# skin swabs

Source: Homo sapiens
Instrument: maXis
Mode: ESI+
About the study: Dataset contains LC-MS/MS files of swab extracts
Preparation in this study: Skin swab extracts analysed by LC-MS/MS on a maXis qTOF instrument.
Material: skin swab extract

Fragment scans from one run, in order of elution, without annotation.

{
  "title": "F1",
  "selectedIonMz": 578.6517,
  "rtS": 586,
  "mz_array": [134.037,201.161,228.118,282.275,326.375,349.090,522.592,522.625,536.993,578.656],
  "intensity_array": [4,4,4,5,4,5,4,4,4,100]
}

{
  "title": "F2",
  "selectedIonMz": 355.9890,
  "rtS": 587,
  "mz_array": [169.047,228.119,231.127,273.175,291.236,296.027,303.126,320.019,333.033,354.019],
  "intensity_array": [11,100,11,11,11,14,11,19,12,11]
}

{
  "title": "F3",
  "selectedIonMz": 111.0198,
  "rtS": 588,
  "mz_array": [91.006,100.020,102.077,111.021],
  "intensity_array": [100,71,12,80]
}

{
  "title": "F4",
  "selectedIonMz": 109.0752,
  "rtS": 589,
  "mz_array": [80.977,98.516,109.075],
  "intensity_array": [24,29,100]
}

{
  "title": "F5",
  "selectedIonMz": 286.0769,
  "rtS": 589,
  "mz_array": [125.055,174.867,225.983,228.120,229.127,231.860,233.899,261.901,281.895,284.325],
  "intensity_array": [9,9,13,100,7,10,14,13,11,12]
}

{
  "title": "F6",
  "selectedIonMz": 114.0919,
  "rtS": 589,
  "mz_array": [86.060,114.094],
  "intensity_array": [14,100]
}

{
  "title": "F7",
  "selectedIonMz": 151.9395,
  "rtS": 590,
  "mz_array": [92.903,123.124,124.956],
  "intensity_array": [100,22,51]
}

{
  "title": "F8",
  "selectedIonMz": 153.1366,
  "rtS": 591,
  "mz_array": [95.086,153.140],
  "intensity_array": [25,100]
}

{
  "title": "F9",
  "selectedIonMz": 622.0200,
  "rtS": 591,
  "mz_array": [117.091,134.116,227.928,228.045,249.110,261.262,278.078,291.936,417.019,622.028],
  "intensity_array": [12,10,10,10,11,10,9,9,10,100]
}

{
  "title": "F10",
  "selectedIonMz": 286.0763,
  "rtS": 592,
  "mz_array": [169.132,186.064,228.120,230.870,237.161,240.239,284.279,284.329],
  "intensity_array": [11,7,100,15,9,7,6,6]
}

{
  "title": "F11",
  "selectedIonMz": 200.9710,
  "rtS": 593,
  "mz_array": [135.998,137.966,141.938,147.088,160.947,200.974],
  "intensity_array": [64,11,52,46,46,100]
}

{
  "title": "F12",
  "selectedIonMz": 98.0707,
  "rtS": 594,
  "mz_array": [97.078,98.073],
  "intensity_array": [21,100]
}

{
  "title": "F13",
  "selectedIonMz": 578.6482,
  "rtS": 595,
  "mz_array": [218.914,224.952,256.828,276.014,326.369,381.149,417.093,521.198,576.620,576.900],
  "intensity_array": [77,57,50,40,100,41,46,50,42,40]
}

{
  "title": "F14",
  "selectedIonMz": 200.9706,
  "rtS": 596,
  "mz_array": [82.946,132.965,137.963,138.970,139.095,160.961,161.055,183.961,200.969],
  "intensity_array": [86,62,100,95,23,87,45,96,70]
}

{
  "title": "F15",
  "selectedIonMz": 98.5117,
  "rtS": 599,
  "mz_array": [77.999,78.998,82.996,86.009,87.003,88.005,89.013,90.007,96.010,97.011],
  "intensity_array": [31,18,19,23,84,100,21,34,38,49]
}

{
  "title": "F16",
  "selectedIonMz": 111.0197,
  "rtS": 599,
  "mz_array": [78.000,87.005,88.006,89.003,90.008,91.008,97.011,99.013,100.013,111.021],
  "intensity_array": [19,25,12,9,8,7,8,26,22,100]
}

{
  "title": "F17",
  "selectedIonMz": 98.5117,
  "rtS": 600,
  "mz_array": [74.939,78.002,79.002,82.997,86.007,87.004,88.008,90.011,96.009],
  "intensity_array": [12,15,42,93,3,100,20,39,14]
}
